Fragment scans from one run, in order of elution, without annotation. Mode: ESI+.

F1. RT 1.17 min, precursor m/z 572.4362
VERY STRONG (>50%):
572.430
STRONG (15-50%):
449.150; 555.403
MEDIUM (4-15%):
184.076; 274.273; 393.092; 260.999; 415.269; 555.203; 554.347; 393.082; 555.185
WEAK (<4%):
554.161; 89.060; 415.238; 221.138; 133.086; 337.038; 177.116; 554.289; 311.259; 262.996; 451.139; 395.093; 187.089; 185.152; 186.076; 542.318; 397.204; 175.125; 141.167; 104.108; 451.155; 415.210; 86.099; 71.093

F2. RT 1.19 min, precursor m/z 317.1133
VERY STRONG (>50%):
256.962; 282.248; 300.259; 246.233; 264.245
STRONG (15-50%):
274.978; 196.954; 98.975; 214.958
MEDIUM (4-15%):
164.149; 149.037; 137.098; 81.070; 123.121; 194.162; 161.135; 256.987; 256.260; 255.247; 55.060; 136.926; 134.105; 299.260
WEAK (<4%):
59.061; 236.240; 236.253; 221.186; 196.917; 190.165; 166.134

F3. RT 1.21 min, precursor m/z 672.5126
VERY STRONG (>50%):
655.315
STRONG (15-50%):
274.273; 599.251
MEDIUM (4-15%):
543.187; 276.197; 654.309
WEAK (<4%):
369.179; 614.177; 598.233; 184.071; 509.201; 610.283; 313.120; 487.136; 599.312; 570.344; 543.221; 227.049; 286.124

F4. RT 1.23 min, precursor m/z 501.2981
VERY STRONG (>50%):
501.296
MEDIUM (4-15%):
59.062
WEAK (<4%):
133.068; 86.110; 104.105; 119.085

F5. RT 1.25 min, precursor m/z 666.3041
VERY STRONG (>50%):
666.306
STRONG (15-50%):
606.281
MEDIUM (4-15%):
367.193; 520.339; 550.256; 503.189; 184.076; 547.207
WEAK (<4%):
568.343; 104.106; 604.340; 86.098

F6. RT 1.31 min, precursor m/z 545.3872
VERY STRONG (>50%):
184.073; 527.332
STRONG (15-50%):
185.076; 104.108
MEDIUM (4-15%):
125.000; 543.600; 105.110; 86.097
WEAK (<4%):
258.110; 166.062; 60.083; 362.276; 87.100

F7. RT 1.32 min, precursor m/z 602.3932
VERY STRONG (>50%):
544.338
MEDIUM (4-15%):
184.073; 602.392; 526.328; 104.107
WEAK (<4%):
486.279

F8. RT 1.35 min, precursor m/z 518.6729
VERY STRONG (>50%):
469.255; 459.250; 184.072
STRONG (15-50%):
455.191; 119.085; 415.205; 500.310; 501.276; 487.762; 104.109
MEDIUM (4-15%):
263.127; 501.248; 337.274; 413.199; 135.082; 295.227; 124.999; 88.114; 438.391; 421.347; 319.199; 313.263; 313.293; 166.061; 500.351; 146.987; 427.212; 146.978
WEAK (<4%):
494.329; 455.167; 115.048; 319.187; 87.079

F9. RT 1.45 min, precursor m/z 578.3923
VERY STRONG (>50%):
520.340
STRONG (15-50%):
518.321
MEDIUM (4-15%):
578.392; 184.074; 451.165; 561.276; 502.330
WEAK (<4%):
459.250; 104.108; 395.103; 313.274

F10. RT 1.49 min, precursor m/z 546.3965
VERY STRONG (>50%):
184.074
STRONG (15-50%):
528.343; 104.108
MEDIUM (4-15%):
529.372; 125.000
WEAK (<4%):
544.607; 86.098; 363.289; 403.234; 258.110

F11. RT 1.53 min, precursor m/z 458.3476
VERY STRONG (>50%):
458.347; 441.319; 315.180
MEDIUM (4-15%):
291.231; 133.086; 165.093; 121.066; 209.118; 89.059; 247.206
WEAK (<4%):
177.116; 400.347; 441.224; 85.104; 119.086; 335.258; 271.156; 71.088; 147.082; 161.127; 439.898; 253.149

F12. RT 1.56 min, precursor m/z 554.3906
VERY STRONG (>50%):
496.339
MEDIUM (4-15%):
184.074; 554.391; 478.329
WEAK (<4%):
104.108

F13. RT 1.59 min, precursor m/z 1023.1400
VERY STRONG (>50%):
991.670; 1023.152; 496.337
STRONG (15-50%):
478.326
MEDIUM (4-15%):
510.355; 496.369; 494.741; 991.737
WEAK (<4%):
184.072; 599.431; 775.973; 534.300; 497.332; 1010.647; 599.458; 478.356

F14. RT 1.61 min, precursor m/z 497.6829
VERY STRONG (>50%):
184.073; 479.332; 185.076
STRONG (15-50%):
104.108
MEDIUM (4-15%):
314.277; 125.000; 105.111; 495.751; 86.098; 420.259; 258.110; 313.274
WEAK (<4%):
166.063; 87.102; 259.114; 60.084; 126.003; 167.066; 163.015

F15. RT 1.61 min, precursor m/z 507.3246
VERY STRONG (>50%):
507.322
STRONG (15-50%):
496.337; 478.329; 459.245
MEDIUM (4-15%):
184.072; 104.108; 498.315; 462.284
WEAK (<4%):
480.306; 313.266; 477.791; 195.056; 342.186; 351.194; 86.097; 494.756; 185.080; 181.024; 468.777; 125.001; 385.191; 505.754; 240.098; 421.209; 403.217; 313.291; 286.000; 270.959; 244.941; 419.263; 223.070; 351.181; 349.670; 480.281; 221.003; 300.963

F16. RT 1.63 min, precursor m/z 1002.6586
VERY STRONG (>50%):
1002.656
STRONG (15-50%):
991.667
MEDIUM (4-15%):
496.340; 518.320
WEAK (<4%):
910.542; 754.989; 510.357; 999.506; 992.696; 459.241; 999.426; 478.334; 924.565; 104.107; 184.071; 757.395

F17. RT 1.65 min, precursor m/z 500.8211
VERY STRONG (>50%):
482.336; 184.073; 185.075; 186.074; 187.082
STRONG (15-50%):
104.109; 442.284; 105.110; 497.335; 496.318; 86.100; 315.274
MEDIUM (4-15%):
87.102; 314.277; 280.707; 496.348; 445.295

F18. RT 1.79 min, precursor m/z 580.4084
VERY STRONG (>50%):
522.355
MEDIUM (4-15%):
580.408; 184.073; 504.345
WEAK (<4%):
104.107

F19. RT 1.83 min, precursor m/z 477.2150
VERY STRONG (>50%):
435.170; 477.213; 229.001
STRONG (15-50%):
379.107; 183.041; 165.030
MEDIUM (4-15%):
417.154; 83.049; 271.047; 117.007; 147.022
WEAK (<4%):
319.197; 215.082; 135.019; 221.139; 198.990; 442.352; 177.123; 305.036

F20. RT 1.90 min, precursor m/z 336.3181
VERY STRONG (>50%):
151.096
STRONG (15-50%):
319.287; 336.320; 89.061
MEDIUM (4-15%):
133.086; 301.288
WEAK (<4%):
169.158; 107.071; 57.073; 95.087; 149.132; 83.087; 97.104; 147.110; 135.118; 123.118; 69.072; 81.069; 238.215; 109.103; 237.220

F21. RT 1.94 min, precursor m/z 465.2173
VERY STRONG (>50%):
235.147; 331.146
STRONG (15-50%):
220.126; 237.164; 465.215
MEDIUM (4-15%):
197.074; 119.085; 259.014; 281.105; 299.115; 223.147; 313.139; 225.067; 222.144; 213.056; 131.087; 167.058
WEAK (<4%):
207.107; 317.146; 147.019; 165.032; 149.048; 331.858; 117.008; 195.053; 195.115; 221.135; 409.119; 211.056; 208.123; 343.192; 147.080; 145.101; 143.080; 249.163; 129.070

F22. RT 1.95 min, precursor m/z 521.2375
VERY STRONG (>50%):
465.181
STRONG (15-50%):
259.013; 401.202; 213.050; 521.243; 184.073
MEDIUM (4-15%):
461.204; 510.360; 409.122; 476.298; 104.107; 492.348; 473.257; 409.168; 491.807; 479.223; 504.250; 165.030; 503.324; 195.037; 503.344; 462.243; 185.077; 447.160; 112.999
WEAK (<4%):
147.020; 195.050; 124.999; 419.170; 406.239; 353.177; 504.319; 504.344; 492.375; 462.265; 83.049

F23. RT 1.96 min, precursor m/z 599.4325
VERY STRONG (>50%):
599.431; 319.194
STRONG (15-50%):
337.205
MEDIUM (4-15%):
526.294; 512.360; 470.227; 219.174; 529.327; 459.254; 364.190
WEAK (<4%):
435.178; 184.070; 511.368; 346.175; 473.263; 511.347; 477.174; 597.563; 481.298; 104.108; 453.169; 179.102; 318.191; 582.339; 163.110; 479.146; 407.206; 297.239; 581.390; 539.230; 458.769; 510.354

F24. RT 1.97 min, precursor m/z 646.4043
VERY STRONG (>50%):
646.407
STRONG (15-50%):
184.074
WEAK (<4%):
586.278; 586.306; 586.327; 347.217; 104.106; 644.373; 125.003; 483.220; 628.329; 611.288; 587.290

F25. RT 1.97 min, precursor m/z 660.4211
VERY STRONG (>50%):
660.419
STRONG (15-50%):
184.073
MEDIUM (4-15%):
461.284; 460.283; 600.433
WEAK (<4%):
643.480; 320.197; 133.087; 319.196; 601.346; 134.091; 177.113; 89.061; 338.210; 459.280; 337.205; 477.336; 135.099; 125.001; 380.233; 516.356; 477.377

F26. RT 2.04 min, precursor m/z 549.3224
VERY STRONG (>50%):
532.275
STRONG (15-50%):
119.085; 184.073
MEDIUM (4-15%):
531.364; 120.089; 104.107; 398.206; 263.127; 185.076; 490.238; 133.064
WEAK (<4%):
397.198; 412.184; 264.131; 433.159; 307.121; 134.068; 308.121; 105.111; 437.188; 86.097; 489.234; 335.173; 531.276; 243.101; 59.062

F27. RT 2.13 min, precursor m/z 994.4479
VERY STRONG (>50%):
433.152
STRONG (15-50%):
977.422; 489.213; 994.449; 865.297
MEDIUM (4-15%):
921.356; 506.242; 377.090
WEAK (<4%):
335.176; 451.160; 464.313; 321.029

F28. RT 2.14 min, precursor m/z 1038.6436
VERY STRONG (>50%):
508.374; 532.275
STRONG (15-50%):
533.279; 531.272; 549.301; 550.305
MEDIUM (4-15%):
1038.638; 548.298
WEAK (<4%):
119.085; 398.204; 397.199; 412.182; 263.126; 399.206; 411.182; 120.088; 308.120; 307.116

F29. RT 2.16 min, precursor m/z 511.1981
VERY STRONG (>50%):
455.134; 511.201
STRONG (15-50%):
184.073
MEDIUM (4-15%):
493.349; 473.146; 185.075; 104.108
WEAK (<4%):
328.291; 105.111; 86.097

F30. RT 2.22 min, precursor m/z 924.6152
VERY STRONG (>50%):
394.353
STRONG (15-50%):
377.326; 195.122
MEDIUM (4-15%):
924.622; 546.350; 531.270
WEAK (<4%):
393.098; 547.355; 487.280; 133.086; 548.296; 524.357

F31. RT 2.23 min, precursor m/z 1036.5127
VERY STRONG (>50%):
531.272
STRONG (15-50%):
548.296; 1036.510
MEDIUM (4-15%):
397.201; 524.370
WEAK (<4%):
119.085; 411.183; 546.349; 307.113; 548.351; 506.358; 547.278; 263.125; 547.344; 525.384; 805.040; 235.147; 547.263; 547.372; 133.065

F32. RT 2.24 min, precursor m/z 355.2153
VERY STRONG (>50%):
295.195
STRONG (15-50%):
313.206
MEDIUM (4-15%):
355.219
WEAK (<4%):
331.220; 98.974

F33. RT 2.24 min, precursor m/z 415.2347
VERY STRONG (>50%):
295.194
STRONG (15-50%):
313.204; 355.216
MEDIUM (4-15%):
373.224
WEAK (<4%):
331.213; 119.085; 98.975; 303.082; 294.256

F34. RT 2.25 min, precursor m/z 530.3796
VERY STRONG (>50%):
530.378
STRONG (15-50%):
471.304; 341.303
MEDIUM (4-15%):
347.312
WEAK (<4%):
274.273; 131.006; 528.675; 86.097; 104.107; 291.287; 427.276

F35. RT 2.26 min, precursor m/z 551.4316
VERY STRONG (>50%):
534.286; 295.194; 551.432
STRONG (15-50%):
313.203; 184.072; 119.085
MEDIUM (4-15%):
120.089; 133.062; 238.168; 185.074; 533.262; 400.211; 414.187
WEAK (<4%):
237.163; 533.398; 266.136; 331.217; 491.218; 399.198; 121.092; 134.065; 413.206; 533.366; 413.181; 265.141; 235.148; 309.123; 136.083; 236.156; 341.298; 399.225; 534.667; 111.046; 243.107; 135.071; 129.055

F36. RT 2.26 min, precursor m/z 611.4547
VERY STRONG (>50%):
295.193; 551.434
STRONG (15-50%):
524.372; 313.205; 611.461; 184.072
MEDIUM (4-15%):
569.443; 355.219
WEAK (<4%):
506.354; 587.449; 373.230; 510.773; 331.205; 594.484; 566.356; 553.251; 551.339

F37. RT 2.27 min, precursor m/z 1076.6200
VERY STRONG (>50%):
546.352; 1076.614
MEDIUM (4-15%):
820.561; 819.560; 487.279
WEAK (<4%):
818.555; 544.601; 524.378; 820.071

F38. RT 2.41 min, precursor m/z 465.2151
VERY STRONG (>50%):
331.147; 235.147; 220.127
STRONG (15-50%):
237.161
MEDIUM (4-15%):
293.312; 119.089; 251.148; 223.143; 213.049; 205.115; 237.175; 209.133
WEAK (<4%):
131.088; 447.305; 234.162; 223.153

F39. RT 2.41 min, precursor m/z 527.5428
VERY STRONG (>50%):
184.074; 509.370; 186.078; 185.077
STRONG (15-50%):
104.109; 524.372; 105.111; 187.082
MEDIUM (4-15%):
525.683; 507.361; 125.001; 344.318; 341.306; 86.098; 471.305; 106.113

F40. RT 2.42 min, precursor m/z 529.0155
VERY STRONG (>50%):
186.080; 470.295; 341.301; 187.081
STRONG (15-50%):
526.356; 184.071; 185.082; 105.112; 524.370; 344.306
MEDIUM (4-15%):
511.370; 184.085; 104.104

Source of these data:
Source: Rattus norvegicus
Time: 52 weeks of diet
Treatment: caloric restriction 40%
Method: reversed phase LC-QTOF
Material: plasma
Feeding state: Fed
Genotype: low capacity runner
Project: Metabolomics Workbench ST000758 - GNPS - Effects of caloric restriction in HCR/LCR rats
Tags: Metabolomics Workbench, ST000758, MS analysis
